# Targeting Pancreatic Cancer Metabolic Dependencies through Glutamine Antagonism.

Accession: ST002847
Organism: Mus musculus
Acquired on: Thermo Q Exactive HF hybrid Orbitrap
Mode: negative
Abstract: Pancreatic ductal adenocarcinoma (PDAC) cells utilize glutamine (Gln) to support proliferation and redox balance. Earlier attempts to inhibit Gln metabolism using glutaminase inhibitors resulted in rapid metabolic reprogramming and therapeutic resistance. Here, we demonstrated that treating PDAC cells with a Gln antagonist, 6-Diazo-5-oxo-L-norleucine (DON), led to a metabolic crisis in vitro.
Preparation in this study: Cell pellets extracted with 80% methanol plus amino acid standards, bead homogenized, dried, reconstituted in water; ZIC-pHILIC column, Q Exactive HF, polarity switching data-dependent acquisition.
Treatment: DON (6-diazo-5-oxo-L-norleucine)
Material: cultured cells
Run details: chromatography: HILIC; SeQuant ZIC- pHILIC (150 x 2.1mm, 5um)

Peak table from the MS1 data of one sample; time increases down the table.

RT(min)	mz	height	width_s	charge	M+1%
15.67	96.976	3.8e5	9	-	-
15.76	170.996	2.2e5	233	-	-
15.76	96.942	2.0e5	8	-	-
15.80	125.899	2.2e5	110	-	-
15.80	254.913	2.1e5	42	-	-
15.83	139.006	2.8e5	20	-	-
15.89	176.935	2.0e5	46	-	-
15.92	96.968	2.2e6	132	-	-
15.92	174.946	1.4e6	96	-	-
15.92	234.913	6.6e5	85	-	-
15.96	252.924	2.6e5	79	-	-
16.03	190.971	2.2e5	5	1	6
16.10	191.019	1.1e7	50	1	7
16.10	111.008	1.5e6	50	1	2
16.14	190.971	2.1e5	11	-	-
16.25	306.076	5.3e5	102	-	-
16.59	154.946	2.9e5	33	-	-
16.72	386.033	2.1e6	16	1	6
16.72	404.094	2.2e5	14	1	11
16.75	114.935	2.1e5	110	-	-
16.79	96.959	7.1e5	41	-	-
16.81	579.027	2.8e6	15	1	12
17.26	328.046	2.6e5	20	-	-
17.84	114.935	2.0e5	17	-	-
17.84	131.081	2.0e5	21	-	-
18.47	114.935	2.0e5	26	-	-
18.52	194.905	1.1e6	135	-	-
18.56	116.927	1.3e6	151	-	-
18.79	128.009	2.0e6	446	1	1
19.29	145.097	1.3e6	27	1	2
19.34	153.111	8.4e5	27	-	-
19.60	112.936	7.2e5	13	-	-
20.28	183.112	1.6e6	29	-	-
20.28	173.103	1.3e6	29	1	2
20.28	131.081	2.7e5	22	-	-
20.32	138.092	2.8e5	21	-	-
22.27	172.957	2.9e6	383	-	-
22.36	232.924	3.5e5	199	-	-
22.50	95.979	2.2e5	455	-	-
22.96	173.957	2.5e5	274	-	-
23.10	154.946	1.2e6	373	-	-
23.37	166.053	1.5e6	542	-	-
24.50	94.991	2.9e5	133	-	-
24.55	105.935	7.3e5	558	-	-
24.55	74.990	3.3e5	565	-	-
24.55	107.933	3.0e5	545	-	-
24.68	162.996	1.6e6	5	-	-
24.68	228.993	9.4e5	9	-	-
24.68	122.991	5.8e5	9	-	-
24.78	145.982	6.3e5	26	-	-
24.78	122.038	4.5e5	9	-	-
24.78	122.059	4.2e5	20	-	-
24.78	122.016	3.5e5	8	-	-
24.78	488.150	3.1e5	10	-	-
24.78	190.942	2.1e5	27	-	-
24.82	162.997	2.7e6	9	-	-
24.82	80.010	2.1e6	38	-	-
24.82	228.993	1.7e6	27	-	-
24.82	401.368	1.1e6	19	1	10
24.82	335.006	8.8e5	24	-	-
24.82	401.011	8.3e5	19	-	-
24.82	122.991	8.3e5	23	-	-
24.82	269.003	6.6e5	25	-	-
24.82	294.994	5.9e5	24	-	-
24.82	188.985	5.2e5	27	-	-
24.82	78.116	4.4e5	9	-	-
24.82	122.061	4.0e5	9	-	-
24.82	295.404	3.8e5	21	-	-
24.82	78.094	3.3e5	9	-	-
24.82	78.105	3.2e5	7	-	-
24.82	348.002	3.0e5	21	-	-
24.82	368.008	3.0e5	21	-	-
24.82	441.026	2.7e5	22	-	-
24.82	101.003	2.6e5	27	-	-
24.82	242.944	2.3e5	30	-	-
24.84	400.867	6.6e7	22	1	3
24.84	440.860	2.3e7	24	-	-
24.84	347.885	2.3e7	21	1	2
24.84	367.881	2.2e7	21	1	3
24.84	506.831	9.6e6	21	1	5
24.84	612.794	6.4e6	21	1	7
24.84	546.823	4.9e6	21	1	7
24.84	202.952	4.2e6	29	-	-
24.84	162.920	2.2e6	16	-	-
24.84	314.899	2.2e6	19	1	5
24.84	453.848	1.8e6	16	1	6
24.84	480.851	1.3e6	22	1	7
24.84	368.383	1.2e6	19	2	54
24.84	824.721	1.2e6	17	-	-
24.84	348.386	1.1e6	21	2	49
24.84	632.789	8.0e5	16	-	-
24.84	387.877	4.7e5	21	-	-
24.84	652.787	4.2e5	16	-	-
24.84	246.941	4.0e5	22	-	-
24.84	354.891	3.8e5	19	-	-
24.84	78.104	3.6e5	7	-	-
24.84	771.739	2.3e5	16	-	-
24.84	78.091	2.0e5	15	-	-
24.87	228.931	1.0e8	30	1	2
24.87	334.896	6.3e7	25	1	2
24.87	268.924	4.3e7	26	-	-
24.87	294.903	4.1e7	25	1	2
24.87	188.938	2.8e7	31	1	1
24.87	140.977	7.6e6	43	1	1
24.87	206.949	4.6e6	36	-	-
24.87	96.987	2.3e6	35	-	-
24.87	579.808	1.0e6	16	1	12
24.87	400.724	8.7e5	15	-	-
24.87	122.942	8.6e5	17	-	-
24.87	144.974	8.2e5	22	-	-
24.87	122.036	5.8e5	7	-	-
24.87	270.927	4.9e5	24	-	-
24.87	685.772	4.6e5	16	-	-
24.87	78.092	4.2e5	7	-	-
24.87	442.863	3.7e5	22	-	-
24.87	122.057	3.2e5	7	-	-
24.87	488.140	3.1e5	10	-	-
24.87	78.114	2.8e5	14	-	-
24.87	78.102	2.6e5	8	-	-
24.87	420.863	2.4e5	16	-	-
24.87	82.973	2.3e5	18	-	-
24.87	454.351	2.0e5	18	2	58
24.87	78.113	2.0e5	10	-	-
24.90	162.959	1.3e8	31	1	1
24.90	122.966	3.6e7	34	1	0
24.90	100.984	1.1e7	32	1	1
24.90	312.913	2.6e6	30	1	4
24.90	559.812	1.2e6	17	1	9
24.90	526.827	6.9e5	17	-	-
24.90	665.776	6.3e5	17	1	22
24.90	268.842	5.6e5	17	-	-
24.90	122.014	4.6e5	13	-	-
24.90	272.921	4.4e5	30	-	-
24.90	335.396	3.9e5	19	-	-
24.90	78.115	3.6e5	21	-	-
24.90	367.752	3.1e5	14	-	-
24.90	738.754	3.0e5	15	-	-
24.90	347.765	2.2e5	23	-	-
24.93	166.956	6.7e6	35	1	2
24.93	162.921	2.8e6	29	-	-
24.93	228.868	1.7e6	14	-	-
24.93	228.996	1.1e6	24	-	-
24.93	334.783	8.5e5	14	-	-
24.93	122.941	8.2e5	8	-	-
24.93	718.757	7.7e5	16	-	-
24.93	268.845	7.1e5	13	-	-
24.93	441.862	6.5e5	23	-	-
24.93	294.810	5.7e5	14	-	-
24.93	188.891	5.1e5	14	-	-
24.93	78.103	4.1e5	8	-	-
24.93	347.769	3.2e5	12	-	-
24.93	930.685	3.2e5	19	-	-
24.93	440.690	2.9e5	16	-	-
24.93	100.966	2.7e5	14	-	-
24.93	560.314	2.0e5	16	-	-
24.96	230.935	1.1e6	26	-	-
24.96	400.719	7.1e5	14	-	-
24.96	122.015	4.3e5	12	-	-
24.96	78.092	4.1e5	5	-	-
24.96	508.834	2.3e5	21	-	-
24.96	78.116	2.0e5	19	-	-
24.98	184.967	2.1e6	48	1	2
24.98	269.927	5.9e5	26	-	-
24.98	122.038	4.3e5	21	-	-
24.98	122.039	3.3e5	8	-	-
24.98	484.849	2.7e5	20	-	-
24.98	78.105	2.5e5	17	-	-
24.98	78.117	2.4e5	6	-	-
24.98	78.094	2.3e5	8	-	-
24.98	613.296	2.0e5	17	-	-
25.01	78.092	3.5e5	6	-	-
25.03	162.997	1.9e6	12	-	-
25.03	228.870	9.6e5	16	-	-
25.03	269.006	4.5e5	19	-	-
25.03	294.997	4.0e5	15	-	-
25.03	294.813	3.2e5	14	-	-
25.03	78.115	3.1e5	12	-	-
25.06	78.103	3.1e5	7	-	-
25.06	122.060	3.0e5	5	-	-
25.06	78.093	2.5e5	16	-	-
25.10	122.991	6.5e5	13	-	-
25.65	172.957	6.4e5	28	-	-
25.65	154.946	2.2e5	22	-	-
25.70	416.841	2.0e5	10	1	4
25.75	244.905	3.6e5	11	1	2
25.77	178.933	2.3e5	13	-	-
25.79	204.913	3.1e5	13	-	-
25.84	260.879	2.8e5	11	1	1
25.93	220.887	5.5e5	46	-	-
26.05	138.940	2.8e5	31	1	2
26.05	139.974	2.7e5	24	-	-
26.05	118.956	2.0e5	24	-	-
26.07	116.958	3.2e6	29	-	-
26.07	95.984	1.7e6	28	1	1
26.07	72.969	1.3e6	29	-	-
26.10	154.914	4.0e5	19	-	-
26.12	236.861	9.5e5	26	1	1
26.12	160.948	8.4e5	31	1	1
26.12	198.904	2.1e5	18	-	-
26.12	292.827	2.0e5	25	-	-
26.28	276.853	2.3e5	40	-	-
26.49	260.879	2.2e5	18	-	-
26.56	204.913	2.6e5	28	-	-
26.60	244.905	2.5e5	31	-	-
